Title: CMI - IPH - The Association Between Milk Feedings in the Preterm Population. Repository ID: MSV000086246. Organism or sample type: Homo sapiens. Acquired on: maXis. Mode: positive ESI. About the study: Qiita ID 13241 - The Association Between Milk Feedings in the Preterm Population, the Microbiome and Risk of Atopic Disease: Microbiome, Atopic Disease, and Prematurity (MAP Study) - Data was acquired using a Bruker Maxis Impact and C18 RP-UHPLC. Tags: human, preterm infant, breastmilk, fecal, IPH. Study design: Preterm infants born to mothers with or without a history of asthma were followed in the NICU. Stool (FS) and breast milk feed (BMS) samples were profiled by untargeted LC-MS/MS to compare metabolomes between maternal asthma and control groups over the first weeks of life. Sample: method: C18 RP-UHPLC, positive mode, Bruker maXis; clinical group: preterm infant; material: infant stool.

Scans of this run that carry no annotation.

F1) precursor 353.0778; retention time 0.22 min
90.9759  8%
131.0017  14%
149.0116  14%
166.9756  9%
167.0248  7%
173.0414  24%
175.0575  100%
191.0388  11%
203.0522  59%
223.0485  8%

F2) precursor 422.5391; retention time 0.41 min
98.9750  19%
112.9902  14%
131.0022  100%
149.0098  40%
167.0219  29%
207.0550  14%
231.0859  15%
247.0487  15%

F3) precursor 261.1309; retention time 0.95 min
123.0799  3%
131.0012  18%
149.0122  15%
164.9861  3%
261.1299  100%

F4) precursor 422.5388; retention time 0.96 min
112.9905  16%
131.0018  100%
149.0135  33%
167.0265  25%
181.0549  21%
183.0963  16%
199.0683  23%
217.0742  53%
265.1056  16%
297.9873  14%

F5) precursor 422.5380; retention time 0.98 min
125.0960  23%
131.0011  100%
149.0112  94%
183.0989  18%
199.0592  19%
217.0731  22%
393.9691  21%

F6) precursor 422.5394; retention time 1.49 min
123.0449  39%
131.0016  44%
139.0385  100%
147.0432  17%
149.0120  20%
165.0551  9%
167.0237  19%
207.0673  23%
223.0937  13%
291.0846  25%

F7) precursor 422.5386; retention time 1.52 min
123.0434  30%
131.0015  32%
139.0380  100%
147.0439  19%
149.0117  25%
165.0551  17%
167.0249  17%
207.0636  20%
223.0934  11%
291.0866  16%

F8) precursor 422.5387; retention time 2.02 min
131.0011  100%
139.0371  24%
149.0118  41%
167.0240  18%
393.9682  13%
413.9763  16%

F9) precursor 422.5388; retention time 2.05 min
112.9922  19%
131.0014  100%
139.0367  20%
149.0128  63%
167.0205  24%
319.1018  16%
393.9717  18%

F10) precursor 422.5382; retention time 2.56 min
86.9771  13%
131.0012  100%
132.0049  13%
149.0131  73%
167.0224  17%
195.0180  12%

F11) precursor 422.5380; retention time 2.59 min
98.9744  19%
116.9853  11%
131.0014  100%
134.9944  10%
149.0120  60%
149.0617  12%
167.0231  53%
181.0852  11%
289.9414  10%
393.9724  13%

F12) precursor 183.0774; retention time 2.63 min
98.9751  26%
100.9910  72%
119.0006  55%
126.0425  19%
137.0128  23%
139.0521  31%
145.0169  78%
161.0645  24%
163.0269  100%
181.0380  43%

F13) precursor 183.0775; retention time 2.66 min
98.9739  17%
100.9910  93%
113.0367  16%
119.0013  60%
126.0435  21%
137.0111  29%
139.0519  21%
145.0169  74%
163.0273  100%
181.0376  38%

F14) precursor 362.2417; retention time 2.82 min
105.0325  16%
130.9998  5%
163.0744  21%
205.0872  7%
241.0974  4%
362.2402  100%

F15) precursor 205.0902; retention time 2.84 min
100.9908  76%
113.0353  18%
119.0021  39%
126.0431  20%
139.0511  37%
145.0163  90%
161.0635  43%
163.0271  100%
181.0371  42%
189.0421  54%

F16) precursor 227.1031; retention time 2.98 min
100.9915  36%
119.0005  27%
139.0505  42%
145.0162  91%
161.0640  48%
163.0274  100%
181.0370  50%
183.0764  28%
189.0431  62%
207.0528  91%

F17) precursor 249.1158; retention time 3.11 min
145.0160  100%
161.0633  77%
163.0265  94%
181.0378  52%
183.0774  48%
189.0419  84%
207.0518  90%
227.1031  52%
233.0679  69%
249.1145  46%

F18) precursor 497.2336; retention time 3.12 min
337.1020  3%
437.2341  13%
495.2388  100%
497.2345  84%

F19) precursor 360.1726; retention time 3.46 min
105.0326  93%
123.0794  20%
161.0618  17%
163.0736  100%
173.0759  19%
189.0384  16%
303.1376  18%
305.1523  19%
357.6622  20%
360.1704  45%

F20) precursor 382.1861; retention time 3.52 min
233.0666  12%
245.0683  24%
248.1367  13%
251.0784  19%
263.0762  13%
287.1462  12%
349.1810  16%
379.1767  14%
379.6760  23%
382.1859  100%

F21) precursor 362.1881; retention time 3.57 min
89.0577  44%
105.0330  100%
163.0730  79%
207.0518  44%
233.0644  39%
251.0775  40%
277.0909  30%
359.1821  48%
359.6799  57%
362.1880  67%

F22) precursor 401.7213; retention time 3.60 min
89.0590  100%
105.0325  82%
133.0852  91%
155.0673  53%
157.0850  57%
251.0757  65%
263.0768  69%
268.0959  59%
277.0926  74%
393.2048  60%

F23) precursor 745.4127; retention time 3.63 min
133.0835  1%
228.9679  1%
246.9815  1%
287.1951  1%
324.2110  1%
501.2009  1%
502.2142  1%
742.3828  2%
743.3877  1%
745.4130  100%

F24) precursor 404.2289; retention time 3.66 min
89.0594  100%
133.0848  94%
177.1100  58%
189.0424  46%
196.0838  47%
218.0955  50%
233.0675  96%
251.0777  93%
277.0924  80%
381.1934  60%

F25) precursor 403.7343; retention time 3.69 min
89.0581  25%
133.0840  28%
149.0578  21%
163.0275  22%
163.0719  22%
177.1113  19%
195.0856  82%
233.0735  100%
251.0779  26%
277.0931  35%

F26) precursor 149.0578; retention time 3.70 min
77.0384  21%
95.0487  12%
105.0325  100%
106.0361  9%
149.0577  15%

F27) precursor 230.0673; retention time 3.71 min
77.0383  7%
105.0325  100%
106.0361  9%
149.0580  60%
150.0609  7%
160.9886  27%
178.9992  29%
184.0016  8%
197.0094  41%
215.0207  44%

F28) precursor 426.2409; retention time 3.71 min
89.0584  100%
133.0842  73%
177.1095  51%
189.0408  33%
196.0838  40%
233.0694  45%
240.1064  42%
251.0776  39%
277.0952  69%
403.2044  46%

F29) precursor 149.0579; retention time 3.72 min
77.0382  26%
81.0334  3%
95.0490  13%
105.0324  100%
106.0362  8%
149.0575  14%

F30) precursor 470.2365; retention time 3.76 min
131.0002  6%
133.0849  6%
233.0733  8%
247.0864  5%
263.1225  4%
277.0923  5%
467.2240  18%
467.7310  13%
468.2325  5%
470.2359  100%

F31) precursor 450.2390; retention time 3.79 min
89.0585  6%
133.0835  7%
160.0399  10%
233.0711  12%
240.1096  6%
277.0952  4%
447.2290  18%
447.7349  14%
448.2268  7%
450.2382  100%

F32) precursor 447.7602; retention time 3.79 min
114.0351  42%
133.0840  100%
160.0407  81%
161.0608  36%
177.1101  41%
233.0765  85%
234.0832  43%
269.1835  36%
285.1787  34%
425.2208  35%

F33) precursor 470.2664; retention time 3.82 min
89.0598  73%
133.0839  100%
174.0693  23%
177.1096  40%
233.0703  42%
240.1081  54%
246.9757  22%
251.0785  26%
321.1186  19%
447.2328  32%

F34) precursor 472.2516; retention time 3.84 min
89.0586  13%
133.0846  16%
151.0064  6%
157.0139  6%
177.1093  6%
233.0677  8%
469.2455  30%
469.7433  16%
470.2356  16%
472.2503  100%

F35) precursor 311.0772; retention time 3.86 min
92.0488  16%
108.0433  41%
154.0589  11%
155.0666  6%
156.0092  34%
156.0747  100%
173.0563  10%
218.0203  7%
245.1001  10%
311.0765  14%

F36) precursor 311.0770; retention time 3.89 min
92.0485  18%
108.0430  46%
154.0591  11%
155.0667  7%
156.0091  34%
156.0745  100%
173.0559  10%
218.0197  8%
245.0999  11%
311.0765  13%

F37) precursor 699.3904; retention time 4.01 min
89.0588  36%
106.0639  100%
133.0840  51%
160.0397  23%
174.0517  17%
201.0611  22%
333.0887  62%
350.1105  45%
381.1474  17%
696.3553  22%

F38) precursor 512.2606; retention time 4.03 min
126.0195  18%
199.1443  6%
209.1291  100%
210.1320  18%
227.1396  12%
315.2049  8%
333.2155  32%
334.2191  10%
351.2268  22%
476.2390  17%

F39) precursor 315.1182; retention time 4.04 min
105.0319  62%
106.0352  3%
149.0575  100%
150.0616  7%
225.0977  5%
227.1150  11%
255.1085  5%
313.1153  6%

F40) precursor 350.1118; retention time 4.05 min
87.0253  9%
106.0635  44%
114.0352  68%
118.0632  10%
142.0293  7%
160.0400  100%
161.0430  7%
173.0680  12%
201.0630  9%
213.0622  7%

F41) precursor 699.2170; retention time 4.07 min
106.0631  100%
160.0399  37%
174.0527  16%
191.0773  18%
192.0448  18%
201.0631  34%
259.0675  22%
333.0847  65%
334.0900  17%
350.1128  40%

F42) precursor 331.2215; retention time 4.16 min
97.0630  28%
105.0312  28%
109.0637  35%
123.0772  12%
145.0992  5%
149.0565  100%
150.0612  9%
163.1078  5%
253.1892  6%
295.2007  7%

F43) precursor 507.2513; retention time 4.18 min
97.0645  29%
109.0631  25%
141.0154  19%
253.1926  19%
271.2016  24%
295.2021  28%
313.2104  100%
314.2126  16%
331.2206  91%
332.2253  30%

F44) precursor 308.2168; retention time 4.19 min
107.0479  5%
122.0571  5%
123.0698  6%
133.0634  4%
136.0738  8%
179.1265  12%
262.2130  10%
290.2051  92%
291.2086  10%
308.2153  100%

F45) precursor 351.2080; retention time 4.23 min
130.9995  4%
181.0801  3%
293.1302  4%
349.1579  5%
349.1927  13%
351.2086  100%

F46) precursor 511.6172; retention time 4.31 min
89.0580  50%
102.0660  21%
124.0782  25%
133.0834  100%
144.0723  19%
146.0925  13%
160.0403  20%
177.1079  35%
382.1630  19%
393.1978  13%

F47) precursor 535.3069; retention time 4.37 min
73.0281  12%
80.0534  17%
87.0414  7%
89.0579  72%
102.0661  30%
124.0782  27%
133.0833  100%
148.0020  9%
177.1083  31%
411.2419  12%

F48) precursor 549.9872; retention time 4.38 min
73.0276  18%
80.0533  9%
87.0426  15%
89.0579  79%
102.0657  33%
124.0780  25%
133.0830  100%
146.0908  10%
177.1084  27%
337.0963  9%

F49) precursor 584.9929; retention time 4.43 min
73.0277  15%
89.0579  63%
102.0660  15%
124.0790  21%
133.0832  100%
144.0738  29%
146.0908  13%
166.0861  18%
177.1084  53%
221.1330  14%

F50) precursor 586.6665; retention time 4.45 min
73.0274  9%
87.0424  12%
89.0581  78%
102.0657  14%
124.0779  17%
133.0827  100%
144.0735  10%
146.0898  12%
177.1072  43%
221.1314  10%

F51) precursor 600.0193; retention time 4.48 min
87.0427  15%
89.0580  58%
102.0652  23%
124.0768  22%
133.0824  100%
144.0732  20%
166.0842  18%
177.1075  61%
221.1321  16%
365.1259  17%

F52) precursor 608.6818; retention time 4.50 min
73.0267  18%
80.0527  18%
87.0408  17%
89.0571  75%
102.0639  26%
124.0760  24%
133.0811  100%
146.0888  11%
155.0936  17%
177.1062  51%

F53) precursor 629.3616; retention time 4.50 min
73.0266  9%
89.0571  64%
102.0647  20%
124.0764  20%
133.0813  100%
144.0720  26%
146.0897  10%
166.0836  9%
177.1055  48%
221.1306  17%

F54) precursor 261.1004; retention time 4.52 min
105.0298  5%
112.9868  4%
130.9979  11%
149.0062  7%
160.9852  11%
178.9938  4%
197.0005  6%
198.0066  4%
216.0197  4%
261.0999  100%

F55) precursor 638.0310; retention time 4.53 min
73.0262  9%
80.0522  10%
87.0409  11%
89.0567  65%
102.0637  31%
124.0770  28%
133.0808  100%
146.0887  10%
155.0932  13%
177.1056  30%

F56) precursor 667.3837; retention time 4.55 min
73.0267  12%
80.0530  12%
87.0417  10%
89.0573  60%
102.0643  22%
124.0768  29%
133.0823  100%
144.0729  12%
146.0887  13%
177.1071  48%

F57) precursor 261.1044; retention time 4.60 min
130.9983  4%
133.0120  4%
160.9897  8%
161.9905  5%
178.9978  6%
197.0087  17%
198.0130  8%
215.0182  17%
216.0230  4%
261.1040  100%

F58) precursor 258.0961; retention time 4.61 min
105.0314  100%
106.0355  8%
160.9875  47%
163.0715  32%
164.0761  5%
165.9889  5%
178.9980  43%
184.0004  6%
197.0079  60%
215.0180  48%

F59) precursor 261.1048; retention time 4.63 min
105.0322  10%
112.9893  7%
123.0773  5%
130.9983  6%
149.0075  12%
161.9908  5%
178.9958  13%
197.0080  11%
215.0193  16%
261.1049  100%

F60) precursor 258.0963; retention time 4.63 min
105.0317  100%
106.0352  5%
130.9985  12%
149.0085  9%
160.9882  16%
163.0720  33%
164.0748  6%
178.9989  18%
197.0087  22%
215.0191  23%

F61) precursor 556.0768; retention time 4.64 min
73.0279  26%
80.0536  14%
87.0428  18%
89.0584  99%
102.0657  37%
124.0780  27%
133.0830  100%
146.0905  13%
177.1080  41%
261.1035  10%

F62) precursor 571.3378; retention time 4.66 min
87.0441  19%
89.0584  97%
102.0660  38%
124.0781  33%
133.0835  100%
144.0745  16%
177.1090  57%
259.0881  15%
261.1059  48%
337.0989  83%

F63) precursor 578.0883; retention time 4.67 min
73.0278  22%
80.0536  19%
89.0584  77%
102.0661  34%
124.0784  39%
133.0836  100%
177.1091  45%
261.1047  51%
337.0992  60%
338.1014  16%

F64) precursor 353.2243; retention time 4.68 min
81.0686  5%
93.0670  6%
159.1147  5%
211.0620  7%
247.0788  6%
269.1017  6%
287.1127  9%
351.1763  10%
351.2033  11%
353.2237  100%

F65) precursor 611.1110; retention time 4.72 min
73.0279  22%
87.0423  21%
89.0584  90%
102.0661  28%
124.0787  37%
133.0839  100%
144.0748  19%
177.1092  36%
337.0978  19%
369.1887  37%

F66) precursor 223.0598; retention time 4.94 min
105.0296  9%
130.9991  9%
151.0219  15%
169.0305  11%
190.9983  62%
192.0024  9%
192.9994  8%
207.0288  66%
209.0089  100%
210.0090  20%

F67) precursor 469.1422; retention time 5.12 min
123.0410  3%
129.0502  3%
149.0576  6%
193.0837  3%
223.0901  5%
233.0741  5%
277.0650  5%
381.0926  3%
467.2595  3%
469.1410  100%

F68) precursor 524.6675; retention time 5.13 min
106.0639  34%
114.0360  33%
160.0405  100%
161.0426  13%
173.0695  8%
191.0792  11%
201.0630  16%
217.0619  10%
259.0691  22%
333.0870  36%

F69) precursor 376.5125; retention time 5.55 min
208.1424  10%
209.1273  76%
218.1272  35%
219.1110  13%
275.1740  33%
292.1991  100%
293.1848  57%
294.1862  11%
302.1841  100%
303.1868  21%

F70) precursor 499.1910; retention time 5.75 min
123.0404  5%
129.0507  5%
233.0776  11%
277.0677  6%
289.1057  15%
375.1416  4%
437.2505  6%
497.1747  20%
497.2707  6%
499.1909  100%

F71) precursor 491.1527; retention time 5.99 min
105.0332  65%
149.0591  97%
197.0116  14%
215.0221  16%
334.0947  100%
335.0973  12%
371.0792  22%
389.0896  13%
475.1054  48%
476.1082  14%

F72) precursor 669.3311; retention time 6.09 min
337.1037  23%
338.1033  9%
353.0757  22%
353.1554  7%
355.2153  21%
371.2101  7%
373.2254  100%
374.2298  26%
391.2356  25%
669.3273  21%

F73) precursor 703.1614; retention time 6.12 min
149.0577  8%
337.1044  11%
389.0450  30%
390.0466  7%
391.0419  9%
393.2552  7%
407.0552  100%
408.0605  32%
409.0533  34%
410.0571  10%

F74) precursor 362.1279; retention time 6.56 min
105.0336  100%
106.0371  6%
163.0754  63%
164.0791  7%
179.0004  4%
197.0111  3%
215.0243  6%

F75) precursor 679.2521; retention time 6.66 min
163.0749  4%
319.1957  6%
335.2198  4%
337.1050  55%
337.2053  21%
338.1088  12%
338.2091  5%
355.2195  8%
365.1368  100%
366.1397  25%

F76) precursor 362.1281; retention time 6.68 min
105.0337  100%
106.0369  7%
160.9909  6%
163.0754  69%
164.0787  6%
179.0017  8%
197.0123  10%
215.0227  9%

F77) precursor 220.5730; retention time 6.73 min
77.0393  8%
105.0343  100%
106.0382  7%
160.9911  50%
165.9943  7%
179.0015  50%
184.0031  9%
197.0128  62%
202.0144  14%
215.0233  67%

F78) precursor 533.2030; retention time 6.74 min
105.0339  86%
163.0755  100%
301.1094  25%
362.1282  49%
381.1023  20%
399.1127  54%
400.1156  13%
503.1391  90%
504.1426  29%
521.1497  27%

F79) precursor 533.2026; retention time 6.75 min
105.0338  88%
163.0757  100%
215.0235  13%
301.1095  24%
362.1281  48%
381.1024  21%
399.1131  56%
503.1396  84%
504.1426  28%
521.1501  34%

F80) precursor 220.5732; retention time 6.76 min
77.0386  17%
105.0337  100%
106.0401  8%
160.9922  37%
165.9936  12%
179.0019  71%
184.0059  12%
197.0120  72%
202.0138  11%
215.0229  79%

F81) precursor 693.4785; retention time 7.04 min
121.0635  2%
123.0416  1%
133.0872  2%
137.0582  1%
177.0909  1%
337.1062  2%
365.1347  1%
379.1530  5%
397.1876  1%
693.4802  100%

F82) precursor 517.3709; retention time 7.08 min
89.0597  2%
102.0687  1%
123.0421  1%
133.0867  2%
157.0171  1%
177.1163  1%
181.0864  1%
514.3112  1%
515.3509  1%
517.3743  100%

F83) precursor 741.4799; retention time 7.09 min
89.0608  1%
97.0653  1%
123.0433  1%
133.0853  1%
177.1142  1%
737.5095  1%
738.5115  3%
739.5100  1%
741.4794  100%

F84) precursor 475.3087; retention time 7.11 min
472.2988  10%
472.8021  9%
473.3472  100%
475.3084  34%

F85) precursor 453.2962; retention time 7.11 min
89.0597  17%
133.0874  8%
181.0874  11%
189.0432  8%
233.0687  7%
251.0800  8%
450.2849  54%
450.7870  44%
451.2880  17%
453.2943  100%

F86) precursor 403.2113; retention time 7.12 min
105.0342  100%
163.0753  97%
189.0421  12%
251.0805  12%
277.0959  19%
384.2503  13%
400.3114  63%
401.2395  15%
401.3167  18%
403.2123  70%

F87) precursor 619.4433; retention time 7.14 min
331.9568  1%
393.9741  3%
413.9790  2%
415.9753  2%
455.9897  3%
475.9967  3%
477.9925  5%
540.0086  13%
558.0206  5%
619.4430  100%

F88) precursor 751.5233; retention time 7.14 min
751.5225  100%

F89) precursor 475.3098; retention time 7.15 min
89.0598  8%
133.0858  11%
177.1138  6%
207.0569  4%
233.0735  4%
472.3000  28%
472.8004  24%
473.3037  13%
473.3469  100%
475.3087  94%

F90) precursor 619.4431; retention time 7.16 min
331.9544  1%
393.9723  1%
413.9803  1%
415.9726  1%
455.9894  1%
475.9969  2%
477.9925  3%
540.0105  7%
558.0191  2%
619.4430  100%

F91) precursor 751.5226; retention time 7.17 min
751.5228  100%

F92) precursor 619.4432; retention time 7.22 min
331.9560  1%
393.9725  1%
413.9794  1%
415.9742  1%
455.9901  1%
475.9948  1%
477.9922  2%
540.0095  5%
558.0195  2%
619.4431  100%

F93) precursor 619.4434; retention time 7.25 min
331.9555  1%
393.9717  1%
415.9745  1%
455.9894  1%
475.9955  1%
477.9925  2%
540.0093  4%
558.0195  1%
619.4432  100%

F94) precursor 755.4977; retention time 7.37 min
123.0431  1%
137.0588  1%
355.2882  2%
751.5220  7%
752.5285  27%
753.4446  1%
753.5329  8%
755.4972  100%

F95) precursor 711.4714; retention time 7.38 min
355.2868  1%
707.4963  3%
708.4996  20%
709.5016  6%
711.4708  100%

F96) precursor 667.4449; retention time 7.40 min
355.2842  1%
663.4677  2%
664.4732  20%
665.4775  6%
667.4441  100%

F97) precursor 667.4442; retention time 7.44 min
133.0877  3%
137.0581  2%
209.0799  2%
355.2847  5%
365.1409  2%
663.4675  4%
664.4734  39%
665.4108  2%
665.4747  14%
667.4416  100%

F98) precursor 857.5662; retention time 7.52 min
233.1899  1%
277.2174  1%
278.2231  1%
853.5935  1%
854.5965  2%
855.6022  1%
857.5673  100%

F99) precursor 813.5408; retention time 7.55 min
809.5661  1%
810.5668  2%
811.5690  1%
813.5407  100%

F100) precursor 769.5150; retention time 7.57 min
277.2170  1%
765.5359  1%
766.5433  3%
767.5446  1%
769.5143  100%
